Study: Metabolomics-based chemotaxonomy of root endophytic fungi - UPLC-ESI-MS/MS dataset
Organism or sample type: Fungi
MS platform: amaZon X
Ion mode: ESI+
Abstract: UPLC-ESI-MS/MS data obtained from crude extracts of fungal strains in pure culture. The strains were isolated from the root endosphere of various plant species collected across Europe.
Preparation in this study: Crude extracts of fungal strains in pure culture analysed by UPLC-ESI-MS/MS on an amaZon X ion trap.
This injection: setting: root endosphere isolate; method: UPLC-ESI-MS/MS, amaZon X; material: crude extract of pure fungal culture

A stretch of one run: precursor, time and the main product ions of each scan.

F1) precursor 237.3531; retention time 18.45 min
Mz: [118.052,195.019,149.943,177.029,108.029,102.117,218.918,177.934,174.906,207.154,213.846,235.807,189.127,199.137,226.053,191.090,138.991,216.946]
y: [100,18,11,7,3,3,3,3,2,2,2,2,1,1,1,1,1,1]

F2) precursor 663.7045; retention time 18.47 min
Mz: [607.287,551.294,543.342,552.255,495.273,544.352,608.334,496.352,651.794,336.136,549.310,553.298,595.570,616.691,619.413,497.228,577.462,615.554,646.275,590.516,609.322,648.303,608.050,583.380,585.723,632.086,545.346,637.182,564.583,622.960,563.480,604.429,492.593,543.638,609.739,565.398]
y: [100,81,59,45,35,17,17,15,10,9,7,7,7,6,5,4,4,4,3,3,3,3,3,3,3,3,3,3,3,3,3,3,3,3,3,3]

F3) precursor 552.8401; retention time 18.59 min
Mz: [361.881,491.948,490.807,496.487,492.879,523.812,362.875,522.557,494.361,523.467,471.683,494.735,523.007,491.278,524.320,493.200,474.086,473.337,493.832,494.088,474.420,495.191,474.743,498.488,363.949,491.526,495.716,492.173,516.145,545.644,531.821,523.217,492.390,472.118,489.598,497.305]
y: [100,21,19,18,18,18,18,17,16,14,14,14,13,12,12,11,11,11,10,9,9,9,9,8,7,7,7,7,7,7,7,7,6,6,6,6]

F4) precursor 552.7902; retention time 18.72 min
Mz: [361.883,492.384,491.585,492.822,523.455,493.599,491.169,495.157,494.669,523.664,494.247,362.826,533.396,495.776,473.730,490.769,471.741,490.367,507.265,472.796,491.943,494.023,475.267,497.794,493.205,521.221,523.950,470.914,526.091,525.565,506.281,543.522,371.274,479.228,537.161,522.825]
y: [100,21,14,13,13,12,12,11,11,11,10,10,9,9,8,8,8,8,7,7,7,7,7,7,7,6,6,6,6,6,6,6,5,5,5,5]

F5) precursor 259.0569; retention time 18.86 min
Mz: [173.981,235.807,230.263,213.039,214.897,210.959,217.005,236.835,234.951,243.942,233.888,241.035,239.961,231.989,215.865,241.842,215.186,220.242,239.004,187.147,107.084,109.053,251.835,240.228]
y: [100,83,16,16,15,15,14,14,13,13,12,11,10,9,9,9,8,8,7,6,6,5,5,5]

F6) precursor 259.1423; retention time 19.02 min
Mz: [235.842,173.933,241.824,239.055,187.035,213.027,133.122,216.949,236.870,195.928,241.090,155.084,199.959,142.022,237.073,249.032,232.960,238.026,243.871,101.116,193.897,134.053,162.085,214.053,193.117]
y: [100,60,36,23,21,18,16,12,11,11,10,10,10,10,8,8,8,8,8,7,7,7,7,7,7]

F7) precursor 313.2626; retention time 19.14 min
Mz: [137.121,239.201,267.106,135.096,257.115,295.313,269.065,285.948,254.189,227.062,255.241,211.085,123.126,111.084,218.030,311.741,149.139,249.100,299.961,237.202,289.883,230.084,117.116,283.147,201.116,127.085,172.168,124.960,293.241,219.146,295.869,236.115,167.147,268.084,235.146,285.271]
y: [100,98,79,78,70,51,46,44,43,42,42,38,37,36,35,32,32,32,30,29,28,22,22,20,19,19,18,15,14,13,13,13,12,11,11,10]

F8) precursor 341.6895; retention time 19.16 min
Mz: [323.204,322.240,282.022,204.087,324.772,231.240,266.116,191.040,123.164,114.928,332.055,225.053,165.097,325.180,209.965,248.209,291.178,171.085,254.178,190.241,109.130,137.115,253.240,241.209,122.084,237.146,256.303,121.146,210.122,285.270,243.084,223.020,325.865,207.241]
y: [100,70,58,47,44,41,41,36,31,30,29,29,25,25,23,23,21,21,20,19,16,16,15,15,14,14,12,11,11,11,10,10,9,8]

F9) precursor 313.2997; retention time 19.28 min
Mz: [257.271,290.803,277.173,295.053,267.217,296.124,290.349,137.182,296.304,268.959,239.155,234.021,219.213,172.147,187.172,227.178,285.053,237.292,271.178,228.178,296.990,251.147,291.304,236.991,273.303,102.959,293.320,102.084]
y: [100,36,35,31,25,22,22,20,20,19,16,14,12,12,9,9,8,8,8,8,8,8,7,6,6,5,5,5]

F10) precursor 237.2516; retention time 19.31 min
Mz: [118.047,195.018,102.070,159.102,218.821,150.043,219.109,217.064,108.081,125.101,177.986,131.084,195.221,176.947,189.129,111.148,213.904,121.146,133.115,208.960,151.085,204.053,176.021]
y: [100,14,12,7,7,6,5,5,4,4,3,3,3,3,2,2,2,2,2,1,1,1,1]

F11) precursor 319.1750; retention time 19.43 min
Mz: [283.140,301.100,231.015,299.158,302.084,255.070,205.034,257.113,291.853,300.241,248.937,241.048,151.026,289.179,265.042,284.167,301.820,218.053,222.959,279.090,315.929,295.757,297.699,203.004,259.003,175.057,121.115,189.147,275.897,302.228,283.904,181.022,156.053,215.053,229.146,239.116]
y: [100,91,43,34,20,18,16,11,11,11,11,10,9,8,8,8,7,7,7,7,7,6,6,6,6,5,5,5,4,4,4,4,4,4,4,4]

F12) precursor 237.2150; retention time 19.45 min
Mz: [118.053,195.010,177.035,189.133,191.226,108.067,130.961,219.002,159.140,175.084,149.983,206.951,147.131,178.053,151.084,107.861,213.856,203.018,176.116,135.030,119.115,165.147,125.084,171.177,120.051,161.147,208.053,213.056]
y: [100,30,16,8,8,8,7,7,6,5,5,4,4,4,4,3,3,2,2,2,2,2,1,1,1,1,1,1]
